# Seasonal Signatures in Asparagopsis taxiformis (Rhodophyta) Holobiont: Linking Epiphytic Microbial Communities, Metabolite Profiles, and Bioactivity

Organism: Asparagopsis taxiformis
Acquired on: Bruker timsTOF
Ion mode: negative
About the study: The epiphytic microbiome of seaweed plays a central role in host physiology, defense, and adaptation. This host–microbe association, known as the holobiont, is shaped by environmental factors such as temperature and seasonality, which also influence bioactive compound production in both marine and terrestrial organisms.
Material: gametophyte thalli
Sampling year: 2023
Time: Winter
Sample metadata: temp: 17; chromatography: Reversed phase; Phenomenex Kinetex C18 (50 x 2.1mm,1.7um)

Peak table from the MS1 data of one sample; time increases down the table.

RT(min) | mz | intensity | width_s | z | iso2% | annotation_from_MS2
7.73 | 182.8253 | 4.3e3 | 9 | - | - |
7.73 | 794.8567 | 3.8e3 | 8 | - | - |
7.75 | 796.8550 | 4.0e3 | 7 | - | - |
7.76 | 826.8811 | 1.8e4 | 12 | 1 | 100 |
7.78 | 884.8524 | 9.0e3 | 20 | 1 | - |
7.78 | 299.2021 | 6.1e3 | 6 | - | - |
7.80 | 920.8288 | 4.6e3 | 16 | - | - |
7.82 | 746.9551 | 2.3e4 | 12 | 1 | - |
7.82 | 269.1037 | 4.5e3 | 9 | - | - |
7.82 | 809.9508 | 3.3e3 | 10 | - | - |
7.84 | 782.9317 | 1.8e4 | 11 | 1 | 34 |
7.84 | 874.8676 | 1.1e4 | 12 | 1 | - |
7.86 | 466.3292 | 8.7e3 | 6 | - | - |
7.89 | 233.1552 | 3.7e4 | 6 | 1 | - |
7.91 | 391.2497 | 3.3e4 | 6 | 1 | - |
7.91 | 239.2022 | 1.1e4 | 7 | - | - |
7.91 | 247.1708 | 5.2e3 | 6 | - | - |
7.91 | 220.1470 | 3.5e3 | 5 | - | - |
7.99 | 255.2335 | 4.5e4 | 12 | 1 | - |
8.01 | 301.2182 | 6.0e3 | 8 | 1 | - |
8.01 | 491.3234 | 5.1e3 | 7 | - | - |
8.01 | 337.2028 | 3.8e3 | 5 | - | - |
8.01 | 551.3455 | 3.8e3 | 7 | - | - |
8.03 | 227.2020 | 2.4e5 | 7 | 1 | 1 |
8.05 | 423.0584 | 7.9e3 | 10 | 1 | - |
8.08 | 126.9051 | 9.0e5 | 200 | - | - |
8.08 | 840.8260 | 3.9e4 | 8 | 1 | - |
8.08 | 876.8028 | 4.5e3 | 8 | - | - |
8.10 | 800.9654 | 8.1e3 | 7 | - | - |
8.10 | 347.0602 | 7.5e3 | 6 | - | - |
8.10 | 786.9495 | 6.2e3 | 7 | - | - |
8.10 | 858.8737 | 6.0e3 | 15 | 1 | - |
8.13 | 740.9447 | 3.5e4 | 8 | 1 | 6 |
8.13 | 393.2650 | 2.2e4 | 5 | 1 | - |
8.13 | 776.9214 | 2.0e4 | 12 | 1 | 34 |
8.13 | 250.1453 | 8.4e3 | 7 | - | - |
8.13 | 820.8705 | 6.0e3 | 12 | 1 | 104 |
8.13 | 803.9410 | 3.4e3 | 15 | - | - |
8.15 | 868.8565 | 9.9e3 | 15 | 1 | - |
8.19 | 277.2907 | 4.8e3 | 4 | - | - |
8.19 | 431.6898 | 4.2e3 | 4 | - | - |
8.20 | 269.2857 | 3.8e3 | 4 | - | - |
8.20 | 624.4985 | 3.8e3 | 8 | - | - |
8.22 | 349.2429 | 3.5e3 | 5 | - | - |
8.24 | 784.9469 | 4.5e3 | 10 | - | - |
8.26 | 116.9287 | 2.2e4 | 108 | - | - |
8.26 | 307.2287 | 1.7e4 | 5 | - | - | C19H31O3-
8.26 | 323.8860 | 6.8e3 | 6 | - | - |
8.26 | 748.9707 | 4.3e3 | 15 | - | - |
8.28 | 205.1601 | 2.1e5 | 6 | 1 | 1 |
8.28 | 639.0246 | 4.0e3 | 12 | - | - |
8.30 | 117.9287 | 3.4e3 | 41 | - | - |
8.36 | 253.2178 | 1.6e5 | 7 | 1 | - |
8.36 | 535.1706 | 3.2e3 | 12 | - | - |
8.38 | 405.2686 | 2.1e4 | 5 | 1 | - |
8.40 | 750.9421 | 7.0e3 | 19 | 1 | 37 |
8.40 | 569.3339 | 6.0e3 | 5 | - | - |
8.40 | 842.8771 | 3.7e3 | 20 | - | - |
8.42 | 485.0739 | 9.6e3 | 7 | 1 | - |
8.42 | 714.9655 | 5.4e3 | 20 | 1 | - |
8.42 | 387.7399 | 3.6e3 | 5 | - | - |
8.44 | 281.2493 | 1.1e4 | 12 | 1 | - |
8.46 | 431.6889 | 1.1e4 | 6 | - | - |
8.46 | 429.6913 | 7.4e3 | 6 | - | - |
8.46 | 433.6875 | 6.6e3 | 6 | - | - |
8.46 | 303.2332 | 5.9e3 | 6 | - | - |
8.48 | 742.9592 | 4.1e3 | 10 | - | - |
8.48 | 778.9345 | 3.1e3 | 11 | - | - |
8.50 | 241.2177 | 1.2e5 | 7 | 1 | - |
8.50 | 465.3141 | 2.0e4 | 14 | 1 | 8 |
8.50 | 872.8517 | 1.4e4 | 13 | 1 | - |
8.50 | 908.8282 | 9.8e3 | 14 | 1 | - |
8.50 | 288.7790 | 5.5e3 | 68 | - | - |
8.50 | 764.9207 | 5.4e3 | 17 | - | - |
8.50 | 800.8979 | 4.9e3 | 18 | - | - |
8.50 | 802.8953 | 3.7e3 | 17 | - | - |
8.53 | 1000.7639 | 4.9e3 | 13 | - | - |
8.57 | 353.3066 | 2.0e4 | 7 | 1 | - |
8.57 | 331.0572 | 1.1e4 | 6 | - | - |
8.57 | 239.2020 | 4.5e3 | 7 | - | - |
8.59 | 403.2525 | 9.5e3 | 5 | - | - |
8.59 | 448.8909 | 4.8e3 | 5 | - | - |
8.59 | 910.8261 | 3.7e3 | 13 | - | - |
8.61 | 429.2478 | 3.5e3 | 72 | - | - |
8.63 | 641.0397 | 3.9e3 | 5 | - | - |
8.67 | 484.3058 | 5.9e3 | 6 | - | - |
8.68 | 359.0635 | 5.4e3 | 5 | - | - |
8.70 | 465.3078 | 1.7e4 | 5 | - | - |
8.72 | 279.2334 | 2.4e4 | 7 | 1 | - |
8.78 | 352.3228 | 1.7e4 | 5 | 1 | - | C22H42NO2-
8.78 | 412.3436 | 1.1e4 | 5 | - | - |
8.78 | 685.3719 | 7.8e3 | 5 | - | - |
8.78 | 334.3121 | 4.0e3 | 5 | - | - |
8.78 | 398.3282 | 3.7e3 | 5 | - | - |
8.81 | 267.2334 | 2.9e4 | 9 | 1 | - |
8.81 | 902.8180 | 1.0e4 | 9 | 1 | 34 |
8.81 | 351.2912 | 9.2e3 | 8 | - | - |
8.81 | 319.2286 | 6.1e3 | 6 | - | - |
8.81 | 534.3031 | 5.3e3 | 6 | - | - |
8.81 | 994.7540 | 5.0e3 | 10 | - | - |
8.83 | 866.8411 | 1.7e4 | 10 | 1 | - |
8.85 | 372.9638 | 2.1e4 | 5 | - | - |
8.85 | 370.9659 | 1.0e4 | 4 | - | - |
8.85 | 374.9618 | 8.7e3 | 7 | - | - |
8.85 | 350.3070 | 7.0e3 | 8 | 1 | - |
8.85 | 457.3327 | 6.8e3 | 4 | - | - |
8.85 | 403.3587 | 6.6e3 | 5 | - | - |
8.85 | 429.3386 | 6.1e3 | 7 | - | - |
8.85 | 428.3384 | 5.8e3 | 8 | - | - |
8.85 | 385.3484 | 5.7e3 | 5 | - | - |
8.87 | 305.2493 | 4.0e3 | 11 | - | - |
8.92 | 427.0568 | 8.6e3 | 7 | 1 | - |
8.94 | 856.8571 | 4.8e3 | 12 | - | - |
8.94 | 758.9110 | 4.2e3 | 17 | - | - |
8.96 | 345.0728 | 3.7e4 | 7 | 1 | - |
8.96 | 420.9500 | 2.3e4 | 6 | 1 | - |
8.99 | 255.2334 | 2.4e6 | 7 | 1 | 2 |
8.99 | 585.5290 | 2.4e4 | 7 | 1 | 13 |
8.99 | 418.9520 | 2.3e4 | 6 | - | - |
8.99 | 683.3920 | 9.0e3 | 9 | 1 | - |
8.99 | 728.9452 | 8.5e3 | 10 | 1 | - |
8.99 | 323.2212 | 8.3e3 | 7 | - | - |
8.99 | 295.2263 | 6.3e3 | 7 | - | - |
8.99 | 764.9210 | 6.2e3 | 15 | - | - |
8.99 | 337.2367 | 5.5e3 | 6 | - | - |
8.99 | 729.6254 | 4.6e3 | 8 | 1 | - |
8.99 | 743.4595 | 3.6e3 | 6 | - | - |
8.99 | 561.4381 | 3.6e3 | 6 | - | - |
8.99 | 663.5053 | 3.4e3 | 6 | - | - |
8.99 | 313.1917 | 3.1e3 | 7 | - | - |
9.03 | 455.3535 | 2.0e4 | 13 | 1 | - |
9.07 | 681.3754 | 3.4e3 | 5 | - | - |
9.12 | 467.2323 | 3.7e3 | 74 | - | - |
9.12 | 301.2178 | 3.6e3 | 4 | - | - |
9.14 | 658.2784 | 1.0e4 | 17 | 1 | - |
9.14 | 672.2937 | 6.9e3 | 16 | 1 | - |
9.14 | 876.8387 | 4.7e3 | 14 | - | - |
9.14 | 840.8619 | 4.6e3 | 13 | - | - |
9.14 | 264.1610 | 4.0e3 | 9 | - | - |
9.14 | 303.2339 | 3.4e3 | 7 | - | - |
9.16 | 331.0574 | 1.4e4 | 7 | 1 | - |
9.16 | 140.9381 | 3.4e3 | 44 | - | - |
9.19 | 281.2493 | 3.4e5 | 8 | 1 | 2 |
9.19 | 506.3857 | 1.8e4 | 5 | 1 | - |
9.19 | 460.3805 | 1.4e4 | 5 | - | - |
9.19 | 456.9539 | 9.7e3 | 6 | - | - |
9.19 | 611.5445 | 5.2e3 | 8 | - | - |
9.22 | 496.3624 | 7.1e3 | 7 | - | - |
9.25 | 295.2649 | 1.4e4 | 10 | 1 | - |
9.27 | 695.3129 | 7.6e4 | 5 | 1 | - |
9.27 | 681.2974 | 4.3e4 | 5 | 1 | - |
9.30 | 172.9108 | 2.6e4 | 31 | - | - |
9.33 | 409.2656 | 9.1e3 | 62 | - | - |
9.33 | 730.9616 | 4.9e3 | 10 | - | - |
9.33 | 455.2722 | 3.9e3 | 36 | - | - |
9.33 | 766.9363 | 3.8e3 | 10 | - | - |
9.33 | 732.9326 | 3.2e3 | 21 | - | - |
9.36 | 690.2844 | 4.0e4 | 21 | 1 | 6 |
9.36 | 284.2604 | 1.2e4 | 27 | 1 | - |
9.36 | 521.0731 | 5.8e3 | 7 | - | - |
9.39 | 467.2872 | 2.3e4 | 58 | 1 | - |
9.39 | 307.2650 | 1.4e4 | 7 | - | - |
9.39 | 519.0753 | 6.5e3 | 7 | - | - |
9.41 | 407.2659 | 8.9e4 | 62 | 1 | - |
9.41 | 453.2715 | 2.5e4 | 39 | 1 | - |
9.41 | 676.2728 | 1.5e4 | 26 | 1 | - |
9.41 | 186.9264 | 4.1e3 | 22 | - | - |
9.41 | 516.2109 | 3.9e3 | 7 | - | - |
9.47 | 269.2491 | 1.0e5 | 7 | 1 | 2 |
9.47 | 443.2427 | 3.2e4 | 44 | 1 | 46 |
9.50 | 516.2888 | 1.6e4 | 21 | 1 | - |
9.50 | 640.3035 | 1.2e4 | 19 | 1 | - |
9.50 | 680.3187 | 1.1e4 | 21 | 1 | 17 |
9.50 | 556.3014 | 4.5e3 | 19 | 1 | - |
9.50 | 491.3739 | 3.6e3 | 7 | - | - |
9.53 | 686.3093 | 2.2e5 | 19 | 1 | 5 |
9.53 | 700.3249 | 1.0e5 | 19 | 1 | 6 |
9.53 | 479.3747 | 8.7e4 | 7 | 1 | - |
9.53 | 465.3589 | 2.7e4 | 7 | - | - |
9.53 | 476.2763 | 7.4e3 | 21 | 1 | - |
9.53 | 496.2827 | 6.3e3 | 21 | 1 | - |
9.53 | 391.0216 | 4.2e3 | 21 | - | - |
9.53 | 405.0375 | 3.4e3 | 24 | - | - |
9.53 | 678.2782 | 3.4e3 | 21 | - | - |
9.56 | 667.3963 | 1.0e4 | 9 | - | - |
9.56 | 666.3028 | 6.4e3 | 19 | 1 | - |
9.59 | 242.1766 | 4.0e4 | 12 | - | - | C13H24NO3-
9.59 | 765.4830 | 3.3e4 | 7 | - | - |
9.59 | 470.9695 | 2.7e4 | 11 | 1 | - |
9.63 | 658.2781 | 3.6e4 | 12 | 1 | 6 |
9.63 | 672.2936 | 1.8e4 | 12 | 1 | - |
9.63 | 323.2593 | 3.9e3 | 16 | - | - |
9.65 | 652.2870 | 3.9e3 | 12 | - | - |
9.65 | 683.3922 | 3.6e3 | 7 | - | - |
9.68 | 157.1236 | 2.6e4 | 12 | - | - |
9.68 | 395.3171 | 9.8e3 | 7 | - | - |
9.68 | 328.2861 | 3.5e3 | 11 | - | - |
9.71 | 720.2961 | 5.7e3 | 9 | 1 | - |
9.74 | 295.2648 | 1.2e5 | 9 | 1 | 3 |
9.78 | 134.8949 | 5.1e3 | 95 | - | - |
